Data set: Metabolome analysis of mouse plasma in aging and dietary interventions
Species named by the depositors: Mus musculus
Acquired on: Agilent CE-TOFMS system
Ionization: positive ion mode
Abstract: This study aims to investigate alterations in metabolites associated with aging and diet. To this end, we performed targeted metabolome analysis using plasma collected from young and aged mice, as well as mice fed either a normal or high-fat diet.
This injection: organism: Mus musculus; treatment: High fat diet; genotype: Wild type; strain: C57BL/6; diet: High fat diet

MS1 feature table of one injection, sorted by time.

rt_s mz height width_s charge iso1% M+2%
1128 64.975 2.4e3 4 - - -
1128 201.112 2.3e3 34 - - -
1129 165.063 6.8e3 19 - - -
1129 165.015 2.9e3 20 - - -
1129 68.068 2.6e3 7 - - -
1129 66.531 5.1e3 9 - - -
1131 87.081 2.6e3 17 - - -
1131 204.032 2.6e3 7 - - -
1132 84.963 2.7e3 7 - - -
1132 64.020 2.3e3 4 - - -
1133 93.053 3.5e3 7 - - -
1134 297.245 2.6e3 37 - - -
1135 66.823 3.7e3 4 - - -
1135 183.211 2.2e3 11 - - -
1136 129.033 8.2e3 19 - - -
1137 425.220 5.8e3 5 - - -
1137 66.860 3.6e3 7 - - -
1137 135.028 3.4e3 31 - - -
1137 385.291 2.6e3 47 - - -
1137 197.229 2.5e3 16 - - -
1137 116.986 4.4e3 12 - - -
1138 153.031 6.7e3 11 - - -
1138 297.239 2.6e3 13 1 22 -
1139 67.162 3.7e3 8 - - -
1139 84.073 2.3e3 8 - - -
1140 129.029 8.3e3 23 - - -
1140 66.903 3.2e3 6 - - -
1141 66.024 8.6e3 5 - - -
1141 66.230 8.0e3 8 - - -
1143 137.032 2.3e3 87 - - -
1143 153.035 6.9e3 8 - - -
1143 425.213 5.9e3 11 - - -
1143 132.066 5.3e3 7 - - -
1143 68.017 4.2e3 10 - - -
1143 68.072 2.9e3 13 - - -
1143 64.019 2.7e3 15 - - -
1144 84.959 2.3e3 13 - - -
1145 68.023 4.0e3 19 - - -
1145 107.069 3.8e3 24 - - -
1145 66.898 3.6e3 7 - - -
1146 377.323 3.0e3 8 - - -
1146 197.224 2.2e3 9 - - -
1147 68.998 5.7e3 84 - - -
1147 64.942 2.3e3 8 - - -
1147 65.986 8.7e3 5 - - -
1147 51.106 2.4e3 72 - - -
1149 153.031 7.3e3 9 - - -
1149 101.009 2.5e3 14 - - -
1149 165.015 2.4e3 15 - - -
1150 162.991 4.8e3 13 - - -
1151 135.028 3.4e3 6 - - -
1152 66.902 3.3e3 5 - - -
1153 93.050 4.2e3 49 - - -
1153 64.016 2.6e3 13 - - -
1155 67.380 2.4e3 7 - - -
1155 93.053 3.4e3 3 - - -
1157 307.086 4.0e3 8 2 33 -
1157 135.024 3.2e3 9 - - -
1157 64.020 2.8e3 17 - - -
1157 129.029 8.7e3 41 - - -
1157 66.625 4.3e3 4 - - -
1158 267.228 2.3e3 33 - - -
1159 165.008 2.5e3 13 - - -
1159 197.229 2.2e3 19 - - -
1160 165.063 6.9e3 41 - - -
1161 65.963 8.9e3 7 - - -
1161 162.995 3.6e3 13 - - -
1161 67.494 2.4e3 5 - - -
1161 201.112 2.4e3 21 - - -
1162 135.028 3.3e3 10 - - -
1163 66.945 3.3e3 9 - - -
1163 107.069 3.7e3 3 - - -
1164 67.228 2.9e3 7 - - -
1165 93.050 4.1e3 24 - - -
1165 67.365 2.6e3 5 - - -
1165 97.212 2.4e3 11 - - -
1166 66.230 7.9e3 7 - - -
1166 153.031 6.9e3 7 - - -
1166 87.080 2.8e3 37 - - -
1167 425.220 6.7e3 25 - - -
1167 66.324 6.7e3 11 - - -
1167 107.073 3.2e3 7 - - -
1171 164.985 2.3e3 41 - - -
1172 67.347 2.6e3 3 - - -
1173 116.996 4.4e3 7 - - -
1173 297.239 2.6e3 9 - - -
1174 201.112 2.2e3 8 - - -
1175 66.024 8.6e3 5 - - -
1175 66.756 3.8e3 6 - - -
1175 67.498 2.2e3 5 - - -
1177 425.220 6.4e3 5 - - -
1178 68.023 4.1e3 6 - - -
1179 116.996 5.0e3 5 - - -
1179 65.968 9.2e3 6 - - -
1179 66.832 3.6e3 7 - - -
1179 64.018 2.8e3 7 - - -
1180 66.837 3.6e3 5 - - -
1181 107.073 3.2e3 8 - - -
1181 153.035 7.0e3 44 - - -
1181 162.995 4.2e3 11 - - -
1181 201.118 2.4e3 9 - - -
1181 111.991 2.2e3 20 - - -
1182 135.028 3.5e3 15 - - -
1183 66.024 8.6e3 4 - - -
1183 251.073 2.8e3 150 - - -
1183 66.230 8.0e3 11 - - -
1187 129.033 8.5e3 15 - - -
1187 66.456 5.2e3 6 - - -
1187 165.059 6.4e3 9 - - -
1188 68.020 4.4e3 3 - - -
1189 67.016 3.1e3 7 - - -
1189 64.863 2.2e3 7 - - -
1191 197.229 2.2e3 13 - - -
1192 66.315 6.7e3 4 - - -
1192 66.404 5.8e3 9 - - -
1192 87.079 2.7e3 83 - - -
1193 66.296 6.7e3 5 - - -
1195 67.166 3.5e3 7 - - -
1195 68.076 2.7e3 5 - - -
1196 66.277 7.2e3 4 - - -
1197 425.220 6.6e3 11 - - -
1197 197.225 2.3e3 3 - - -
1197 66.254 7.7e3 6 - - -
1197 162.991 4.5e3 39 - - -
1197 297.239 3.0e3 18 - - -
1198 116.991 5.5e3 5 - - -
1198 64.980 2.9e3 5 - - -
1198 84.961 2.8e3 65 - - -
1198 83.150 2.5e3 19 - - -
1198 101.013 2.4e3 6 - - -
1199 67.295 2.6e3 7 - - -
1199 66.015 8.6e3 6 - - -
1199 135.028 3.4e3 16 - - -
1200 84.077 2.3e3 97 - - -
1201 66.662 4.2e3 5 - - -
1202 129.029 8.3e3 4 - - -
1203 97.207 2.5e3 5 - - -
1204 129.033 8.2e3 3 - - -
1204 64.018 3.2e3 41 - - -
1204 67.233 2.8e3 5 - - -
1204 64.984 2.6e3 5 - - -
1205 66.230 8.0e3 4 - - -
1205 68.072 2.6e3 6 - - -
1205 197.224 2.2e3 6 - - -
1205 68.020 4.0e3 27 - - -
1205 107.069 3.8e3 23 - - -
1207 135.024 3.6e3 7 - - -
1208 165.015 2.6e3 17 - - -
1209 69.000 5.1e3 5 - - -
1209 66.024 9.0e3 14 - - -
1210 66.503 5.3e3 8 - - -
1211 97.203 2.4e3 3 - - -
1213 153.031 6.8e3 5 - - -
1213 425.213 6.7e3 45 - - -
1213 67.484 2.3e3 9 - - -
1213 64.933 2.2e3 6 - - -
1213 93.050 4.2e3 154 - - -
1213 67.342 2.5e3 5 - - -
1213 385.291 2.4e3 4 - - -
1214 165.063 7.4e3 39 - - -
1214 162.991 4.8e3 29 - - -
1214 135.028 3.2e3 15 - - -
1214 84.960 2.9e3 89 - - -
1215 101.009 2.5e3 65 - - -
1216 66.253 7.6e3 6 - - -
1216 151.094 5.0e3 549 - - -
1216 67.332 2.5e3 6 - - -
1216 385.298 2.4e3 4 - - -
1217 297.239 2.8e3 50 - - -
1217 64.859 2.3e3 5 - - -
1219 165.058 6.8e3 7 - - -
1220 66.573 4.7e3 6 - - -
1221 107.073 3.2e3 9 - - -
1221 66.983 3.1e3 4 - - -
1223 129.029 8.0e3 4 - - -
1223 66.861 3.4e3 3 - - -
1224 67.380 2.4e3 7 - - -
1226 51.106 2.5e3 53 - - -
1227 97.172 5.5e3 153 - - -
1227 66.230 8.2e3 4 - - -
1227 67.266 2.8e3 4 - - -
1227 64.905 2.2e3 8 - - -
1228 251.080 2.3e3 11 - - -
1231 135.028 3.6e3 28 - - -
1232 165.063 7.7e3 36 - - -
1232 182.038 3.0e3 38 - - -
1232 165.015 2.8e3 14 - - -
1232 164.985 2.5e3 14 - - -
1232 67.389 2.3e3 5 - - -
1233 153.035 7.8e3 26 - - -
1233 203.078 2.9e3 238 - - -
1233 101.009 2.9e3 67 - - -
1233 385.291 2.8e3 21 - - -
1233 116.997 5.1e3 23 - - -
1233 64.016 2.6e3 12 - - -
1233 64.975 2.5e3 5 - - -
1234 162.995 3.8e3 8 - - -
1235 67.285 2.7e3 5 - - -
1235 66.889 3.2e3 6 - - -
1236 129.033 8.3e3 15 - - -
1236 107.073 3.6e3 12 - - -
1237 425.220 6.6e3 6 - - -
1237 223.103 2.3e3 55 - - -
1238 276.120 3.3e3 7 - - -
1240 425.213 6.3e3 41 - - -
1241 66.446 5.9e3 9 - - -
1242 153.035 7.0e3 11 - - -
1243 297.245 2.4e3 8 - - -
1243 68.019 3.8e3 4 - - -
1243 165.008 2.7e3 8 - - -
1245 83.149 2.7e3 42 - - -
1245 67.541 2.2e3 5 - - -
1245 67.247 2.9e3 6 - - -
1246 117.010 2.5e3 7 - - -
1247 67.025 3.1e3 6 - - -
1247 223.109 2.2e3 11 - - -
1247 107.069 4.1e3 13 - - -
1249 153.031 7.0e3 7 - - -
1249 129.033 9.0e3 13 - - -
1251 67.375 2.4e3 4 - - -
1252 153.035 7.4e3 8 - - -
1252 162.991 4.7e3 27 - - -
1252 66.634 4.6e3 5 - - -
1253 369.302 4.7e3 239 - - -
1253 425.220 7.3e3 6 - - -
1253 297.245 2.6e3 8 - - -
1255 68.997 5.8e3 47 - - -
1256 165.015 3.0e3 29 - - -
1257 116.996 5.5e3 20 - - -
1257 182.033 2.9e3 6 - - -
1257 429.320 2.3e3 49 - - -
1258 93.053 2.9e3 7 - - -
1261 267.235 2.4e3 7 - - -
1262 67.021 3.2e3 4 - - -
1262 164.095 2.5e3 5 - - -
1265 66.399 5.9e3 4 - - -
1265 66.554 4.5e3 5 - - -
1266 69.000 5.1e3 11 - - -
1266 182.033 3.1e3 7 - - -
1267 68.020 4.0e3 19 - - -
1267 73.063 6.6e3 375 - - -
1268 66.700 4.3e3 8 - - -
1268 68.072 2.3e3 3 - - -
1269 197.229 2.5e3 52 - - -
1270 457.353 3.2e3 159 - - -
1271 201.112 2.3e3 31 - - -
1272 68.022 4.1e3 13 - - -
1272 67.030 3.1e3 9 - - -
1273 68.997 5.8e3 45 - - -
1275 153.031 7.2e3 19 - - -
1275 116.996 5.0e3 5 - - -
1275 385.291 2.5e3 65 - - -
1275 182.033 3.1e3 11 - - -
1276 87.081 2.8e3 19 - - -
1277 197.224 2.5e3 15 - - -
1277 64.840 2.2e3 7 - - -
1278 107.073 4.0e3 13 - - -
1279 425.213 6.3e3 12 - - -
1279 64.980 2.6e3 5 - - -
1281 135.024 3.2e3 7 - - -
1281 223.103 2.2e3 85 - - -
1282 66.253 8.1e3 11 - - -
1282 267.229 2.4e3 21 - - -
1284 116.991 6.2e3 5 - - -
1284 162.991 4.7e3 15 - - -
1285 153.035 7.1e3 9 - - -
1285 165.059 6.2e3 7 - - -
1286 297.246 2.6e3 5 - - -
1287 66.710 4.0e3 5 - - -
1287 67.011 3.0e3 5 - - -
1287 66.465 5.2e3 7 - - -
1287 68.072 2.7e3 10 - - -
1287 83.150 2.6e3 56 - - -
1287 197.229 2.4e3 7 - - -
1289 66.757 4.0e3 7 - - -
1290 117.010 3.0e3 6 - - -
1291 68.076 2.5e3 8 - - -
1291 67.451 2.3e3 6 - - -
1292 66.230 8.1e3 7 - - -
1292 153.035 7.0e3 22 - - -
1292 66.498 5.3e3 5 - - -
1292 182.033 2.7e3 5 - - -
1293 87.081 2.5e3 5 - - -
1293 107.069 3.8e3 19 - - -
1293 267.229 2.4e3 6 - - -
1295 66.813 3.8e3 6 - - -
1297 129.033 7.9e3 13 - - -
1297 457.345 2.6e3 5 - - -
1298 165.063 7.3e3 59 - - -
1298 153.031 7.1e3 19 - - -
1298 135.028 3.4e3 9 - - -
1299 67.205 3.1e3 7 - - -
1300 66.230 8.1e3 11 - - -
1300 107.073 3.4e3 5 - - -
1300 267.235 2.2e3 5 - - -
1301 425.213 5.8e3 3 - - -
1302 66.024 8.5e3 7 - - -
1302 67.030 3.1e3 7 - - -
1302 64.980 2.6e3 7 - - -
1303 162.990 4.5e3 7 - - -
1303 135.024 3.6e3 10 - - -
1307 129.029 8.9e3 8 - - -
1307 66.286 7.1e3 5 - - -
1307 64.985 2.7e3 4 - - -
1308 66.964 3.3e3 5 - - -
1309 68.022 4.1e3 7 - - -
1309 66.927 3.3e3 12 - - -
1309 487.366 2.8e3 5 - - -
1309 64.020 2.9e3 7 - - -
1310 68.018 4.3e3 16 - - -
1310 66.931 3.3e3 5 - - -
1311 67.162 3.4e3 6 - - -
1311 251.080 2.2e3 7 - - -
1313 67.441 2.3e3 6 - - -
1313 197.224 2.5e3 12 - - -
1315 66.662 4.3e3 3 - - -
1315 66.254 7.9e3 3 - - -
1315 162.991 4.4e3 16 - - -
1315 135.028 3.5e3 20 - - -
1315 165.003 3.4e3 3 - - -
1317 67.026 3.2e3 5 - - -
1317 122.059 2.4e3 155 - - -
1317 178.109 2.4e3 9 - - -
1319 425.213 7.0e3 27 - - -
1319 66.775 3.7e3 10 - - -
1319 84.961 2.9e3 35 - - -
1319 137.032 2.4e3 58 - - -
1320 116.986 4.9e3 19 - - -
1320 101.009 2.4e3 25 - - -
1321 66.024 8.7e3 10 - - -
1321 83.149 2.6e3 11 - - -
1321 377.330 2.9e3 57 - - -
1322 107.073 3.3e3 4 - - -
1323 66.230 8.1e3 5 - - -
1323 161.059 3.5e3 281 - - -
1323 68.074 3.0e3 3 - - -
1323 67.285 2.7e3 3 - - -
1325 197.229 2.2e3 31 - - -
1326 116.997 4.5e3 5 - - -
1326 162.995 3.9e3 5 - - -
1326 165.003 3.8e3 8 - - -
1327 66.634 4.6e3 4 - - -
1327 457.353 2.8e3 3 - - -
1327 68.020 4.7e3 37 - - -
1328 66.691 4.2e3 3 - - -
1329 66.559 4.9e3 5 - - -
1329 64.017 3.0e3 47 - - -
1329 66.249 7.8e3 7 - - -
1329 66.766 3.7e3 6 - - -
1329 67.678 2.2e3 5 - - -
1331 66.785 3.7e3 6 - - -
1331 135.028 3.2e3 4 - - -
1331 97.216 2.3e3 6 - - -
1331 51.106 2.4e3 91 - - -
1332 457.346 2.6e3 5 - - -
1334 66.024 8.8e3 4 - - -
1334 117.010 2.6e3 6 - - -
1334 267.235 2.2e3 13 - - -
1335 66.282 7.4e3 3 - - -
1335 311.255 5.0e3 843 - - -
1336 182.033 3.4e3 57 - - -
1337 457.353 3.1e3 11 - - -
1337 267.229 2.3e3 36 - - -
1338 97.216 2.4e3 5 - - -
1339 135.028 3.0e3 5 - - -
1339 251.073 2.7e3 58 - - -
1339 153.035 6.9e3 23 - - -
1340 197.229 2.2e3 32 - - -
1341 66.314 6.9e3 9 - - -
1341 385.291 2.6e3 42 - - -
1341 66.362 6.2e3 4 - - -
1342 129.033 7.9e3 5 - - -
1343 223.103 2.2e3 94 - - -
1343 68.067 2.5e3 6 - - -
1344 84.959 3.5e3 37 - - -
1344 64.019 2.7e3 13 - - -
1344 101.009 2.6e3 113 - - -
1344 137.032 2.5e3 91 - - -
1344 201.117 2.3e3 9 - - -
1345 153.031 7.3e3 13 - - -
1345 135.024 3.6e3 7 - - -
1345 93.050 3.8e3 4 - - -
1347 107.069 3.8e3 15 - - -
1347 377.323 3.2e3 8 - - -
1349 129.033 7.8e3 4 - - -
1349 162.991 6.7e3 28 - - -
1349 69.000 4.8e3 12 - - -
1349 185.000 3.4e3 5 - - -
1349 67.560 2.3e3 6 - - -
1349 196.004 5.4e3 3 - - -
1349 132.960 5.0e3 4 - - -
1349 134.039 3.4e3 236 - - -
1349 197.006 3.1e3 6 - - -
1349 235.026 3.0e3 3 - - -
1350 165.063 7.3e3 46 - - -
1350 182.998 2.5e3 7 - - -
1351 66.254 7.4e3 7 - - -
1352 457.346 2.5e3 13 - - -
1352 251.079 2.4e3 5 - - -
1353 66.992 3.2e3 7 - - -
